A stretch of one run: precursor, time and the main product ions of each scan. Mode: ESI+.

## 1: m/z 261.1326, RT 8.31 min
202.9977: 16%; 213.8730: 20%; 217.0914: 16%; 237.8965: 25%; 238.7635: 3%; 243.2313: 14%; 261.1342: 100%

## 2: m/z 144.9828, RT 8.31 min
102.0628: 17%; 121.9656: 100%; 144.9795: 52%

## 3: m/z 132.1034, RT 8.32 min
111.0225: 100%; 117.9598: 68%; 118.9619: 55%; 132.1048: 68%

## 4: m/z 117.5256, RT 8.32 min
117.0699: 100%

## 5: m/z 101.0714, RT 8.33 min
74.9389: 16%; 101.0723: 100%

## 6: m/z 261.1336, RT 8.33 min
90.9748: 7%; 117.9590: 7%; 132.9883: 9%; 220.8863: 8%; 233.9008: 7%; 255.9035: 9%; 258.9057: 5%; 261.1324: 100%

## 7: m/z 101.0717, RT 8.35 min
101.0706: 100%; 101.5103: 13%

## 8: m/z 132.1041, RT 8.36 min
81.9419: 18%; 86.0973: 43%; 87.9559: 8%; 100.0687: 10%; 117.9699: 24%; 132.1035: 100%

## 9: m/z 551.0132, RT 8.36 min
95.0087: 75%; 133.9719: 26%; 296.3280: 31%; 318.9224: 15%; 321.9244: 20%; 339.9436: 16%; 360.8613: 24%; 361.0016: 3%; 392.2801: 12%; 400.7336: 16%; 402.7538: 17%; 454.9327: 21%; 486.7830: 20%; 504.9519: 20%; 527.9963: 100%; 534.2106: 21%; 534.7318: 26%; 537.0011: 24%; 549.4572: 20%

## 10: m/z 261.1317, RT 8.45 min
162.1352: 11%; 184.8890: 9%; 257.1171: 5%; 259.1263: 7%; 261.1332: 100%

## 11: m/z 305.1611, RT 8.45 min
113.0616: 12%; 233.9010: 11%; 235.9092: 7%; 253.9015: 7%; 263.8961: 8%; 267.1133: 6%; 272.9102: 9%; 281.8509: 10%; 286.9037: 7%; 303.1733: 7%; 303.2412: 2%; 305.1578: 100%

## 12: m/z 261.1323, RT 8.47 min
202.0985: 12%; 212.0061: 4%; 221.0722: 17%; 261.1330: 100%

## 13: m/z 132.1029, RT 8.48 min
84.0854: 100%; 86.0942: 79%; 87.0984: 84%; 98.9617: 48%; 115.9660: 52%; 116.9698: 47%

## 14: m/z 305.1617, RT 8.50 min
136.0448: 6%; 191.1794: 9%; 194.8677: 7%; 216.8926: 8%; 237.8954: 6%; 238.9076: 7%; 281.8987: 4%; 285.8110: 9%; 303.1431: 10%; 305.1590: 100%

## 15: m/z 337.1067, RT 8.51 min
190.8955: 19%; 258.8684: 22%; 284.8287: 4%; 301.0632: 31%; 321.3077: 15%; 335.2965: 24%; 337.1102: 100%

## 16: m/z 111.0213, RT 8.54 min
101.0125: 59%; 103.0562: 14%; 108.8535: 22%; 109.0217: 100%

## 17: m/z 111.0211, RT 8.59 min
88.0048: 85%; 88.0298: 100%

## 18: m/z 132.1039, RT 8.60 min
86.0966: 100%; 98.9676: 70%; 100.0146: 49%; 111.0245: 99%; 115.9616: 52%; 117.9628: 96%

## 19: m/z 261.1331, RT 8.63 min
210.7690: 3%; 243.8889: 8%; 261.1351: 100%

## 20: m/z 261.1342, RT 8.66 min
216.1101: 98%; 233.9068: 70%; 238.9190: 75%; 244.1073: 100%

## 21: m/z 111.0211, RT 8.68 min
88.0043: 17%; 109.0209: 100%

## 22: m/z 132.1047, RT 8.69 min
86.0941: 59%; 87.1013: 33%; 117.9608: 23%; 132.1040: 100%

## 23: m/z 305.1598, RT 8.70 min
126.9663: 6%; 180.9198: 2%; 243.8837: 8%; 258.8798: 7%; 263.8879: 6%; 268.1982: 10%; 281.9170: 8%; 282.9062: 8%; 283.1662: 6%; 302.9098: 7%; 303.1776: 12%; 305.1562: 100%

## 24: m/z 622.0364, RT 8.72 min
133.0830: 22%; 190.8957: 17%; 226.0950: 14%; 284.7935: 17%; 285.0954: 5%; 285.8184: 17%; 304.8234: 23%; 316.8851: 20%; 342.7686: 17%; 359.8252: 17%; 393.9906: 19%; 400.1161: 7%; 452.7213: 26%; 454.7250: 12%; 461.9989: 15%; 475.9868: 16%; 540.0024: 19%; 585.8823: 5%; 595.9803: 24%; 614.8575: 13%; 619.4072: 11%; 622.0312: 100%

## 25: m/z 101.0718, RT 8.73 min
100.9441: 14%; 101.0726: 100%; 101.2007: 7%; 101.4563: 4%

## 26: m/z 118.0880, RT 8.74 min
118.0854: 100%

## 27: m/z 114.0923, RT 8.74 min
96.0905: 19%; 114.0913: 100%

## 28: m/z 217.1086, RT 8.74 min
80.9468: 58%; 158.9621: 99%; 200.9264: 100%

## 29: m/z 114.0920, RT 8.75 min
111.5105: 12%; 114.0919: 100%

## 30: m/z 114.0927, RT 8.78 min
114.0311: 16%; 114.0544: 26%; 114.0914: 100%; 114.5723: 6%

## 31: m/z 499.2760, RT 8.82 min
162.9097: 12%; 170.9946: 5%; 174.8620: 11%; 184.8876: 10%; 208.9045: 6%; 284.8184: 5%; 302.8271: 6%; 309.1087: 11%; 406.8253: 8%; 470.8852: 7%; 499.2781: 100%

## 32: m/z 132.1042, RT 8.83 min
82.0516: 17%; 86.0973: 22%; 109.0218: 35%; 115.9637: 12%; 132.1016: 100%

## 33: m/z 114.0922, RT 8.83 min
113.1068: 12%; 114.0930: 100%

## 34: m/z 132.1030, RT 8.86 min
100.0122: 14%; 109.9763: 12%; 115.9633: 27%; 132.1039: 100%

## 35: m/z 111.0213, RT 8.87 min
100.0560: 100%

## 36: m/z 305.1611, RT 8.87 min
138.9048: 55%; 151.1461: 61%; 226.0170: 70%; 233.8979: 82%; 237.8934: 99%; 244.8990: 77%; 251.8914: 51%; 280.9244: 100%; 285.8179: 40%; 288.8474: 53%; 290.2724: 25%; 303.1751: 53%

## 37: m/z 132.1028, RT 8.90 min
86.0992: 83%; 98.9602: 37%; 100.0150: 99%; 110.0152: 28%; 111.0176: 28%; 112.0169: 52%; 115.9623: 18%; 118.0218: 44%; 120.0234: 54%; 124.9580: 25%; 132.1003: 100%

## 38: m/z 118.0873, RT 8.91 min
116.9791: 14%; 118.0859: 100%; 118.1054: 15%

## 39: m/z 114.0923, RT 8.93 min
113.0701: 17%; 113.0900: 5%; 113.1109: 20%; 114.0714: 24%; 114.0902: 100%

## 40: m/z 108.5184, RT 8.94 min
108.0585: 100%

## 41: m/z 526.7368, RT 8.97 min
151.9816: 14%; 178.9033: 17%; 190.9019: 100%; 191.9035: 36%; 208.9245: 14%; 209.9135: 38%; 268.8185: 10%; 287.1519: 4%; 301.8571: 14%; 342.8109: 16%; 343.9793: 19%; 359.1700: 13%; 433.1004: 14%; 444.7324: 12%; 503.3584: 7%; 519.8611: 10%; 523.8225: 9%; 524.4690: 16%

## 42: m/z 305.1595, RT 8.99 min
80.0507: 11%; 187.0791: 10%; 200.0540: 7%; 202.1034: 2%; 222.8800: 5%; 233.0766: 6%; 240.8822: 6%; 262.8932: 5%; 280.9097: 10%; 281.8978: 8%; 303.1757: 4%; 305.1571: 100%

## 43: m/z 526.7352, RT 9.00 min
90.9919: 43%; 153.0611: 24%; 162.9071: 32%; 165.9103: 33%; 188.9077: 72%; 190.9014: 100%; 191.9055: 31%; 208.9140: 44%; 267.1834: 30%; 270.9884: 8%; 340.7765: 37%; 360.9489: 19%; 427.2672: 32%; 460.0547: 24%; 482.7006: 19%

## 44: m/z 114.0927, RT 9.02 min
96.0803: 15%; 114.0902: 100%

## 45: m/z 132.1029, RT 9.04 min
86.0990: 95%; 87.0994: 48%; 100.9756: 6%; 101.0114: 46%; 114.9477: 36%; 132.1042: 100%

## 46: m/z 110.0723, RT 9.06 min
109.0772: 100%; 110.0693: 45%; 110.0818: 51%

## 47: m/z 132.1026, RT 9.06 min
86.0964: 44%; 86.1164: 50%; 111.0192: 44%; 112.0190: 35%; 114.0538: 46%; 115.9629: 33%; 116.0475: 37%; 116.9707: 30%; 121.0208: 55%; 132.1061: 100%

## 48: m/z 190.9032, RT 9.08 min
98.0607: 28%; 107.0572: 14%; 134.0621: 5%; 157.1056: 23%; 176.1128: 27%; 190.9001: 100%

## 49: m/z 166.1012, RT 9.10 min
108.0820: 28%; 124.0876: 37%; 125.0827: 24%; 166.1014: 100%

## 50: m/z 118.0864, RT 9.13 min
117.0650: 16%; 118.0845: 100%; 118.1261: 28%

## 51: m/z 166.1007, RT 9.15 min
83.0583: 19%; 107.0672: 16%; 124.0855: 60%; 166.0990: 100%

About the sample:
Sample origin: Homo sapiens
Mass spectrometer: maXis
Preparation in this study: Skin swabbed with moist swab (50% ethanol), extracted in ethanol-water 1:1, internal standards sulfadimethoxine and sulfachloropyridazine; reverse phase C18, ESI positive, maXis QTOF.
This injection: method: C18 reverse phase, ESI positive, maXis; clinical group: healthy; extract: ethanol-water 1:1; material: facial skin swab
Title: Shiseido skin samples
Tags: skin, beauty products
MassIVE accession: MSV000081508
